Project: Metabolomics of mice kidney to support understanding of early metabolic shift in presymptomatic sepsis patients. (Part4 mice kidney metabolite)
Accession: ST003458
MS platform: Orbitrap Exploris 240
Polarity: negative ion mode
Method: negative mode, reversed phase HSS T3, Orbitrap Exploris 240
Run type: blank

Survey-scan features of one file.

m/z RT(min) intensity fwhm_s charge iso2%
173.876 4.18 3.6e4 87 - -
191.936 4.18 2.9e4 12 - -
502.780 4.18 2.8e4 12 - -
467.787 4.18 2.4e4 12 - -
242.887 4.19 8.7e4 87 - -
210.879 4.19 8.0e4 37 - -
500.784 4.19 6.3e4 37 - -
295.882 4.19 6.3e4 65 - -
469.781 4.19 5.5e4 10 - -
99.926 4.19 5.3e4 4 - -
654.720 4.19 4.4e4 16 - -
267.887 4.19 4.4e4 42 - -
455.786 4.19 4.2e4 68 - -
156.895 4.19 3.6e4 13 - -
315.864 4.19 3.5e4 25 - -
181.907 4.19 3.4e4 12 - -
143.910 4.19 2.7e4 55 - -
164.895 4.19 2.7e4 25 - -
235.942 4.19 2.4e4 11 - -
322.767 4.19 2.3e4 84 - -
498.785 4.21 7.3e4 42 - -
157.863 4.21 5.8e4 86 - -
147.935 4.21 3.0e4 11 - -
244.884 4.21 3.0e4 44 - -
240.872 4.22 8.0e4 86 - -
159.894 4.22 4.5e4 20 - -
601.717 4.22 2.4e4 45 - -
87.009 4.23 3.2e4 78 - -
158.893 4.25 2.3e4 22 - -
133.907 4.33 9.0e4 4 - -
274.960 4.36 2.4e4 45 - -
255.861 4.37 4.2e4 77 - -
253.965 4.38 4.7e4 11 - -
285.853 4.39 8.9e4 84 - -
512.794 4.48 3.5e4 44 - -
133.907 4.49 1.1e5 9 - -
237.934 4.51 9.8e4 3 - -
247.962 4.51 7.3e4 4 - -
103.040 4.51 6.5e4 5 - -
145.941 4.51 5.3e4 128 - -
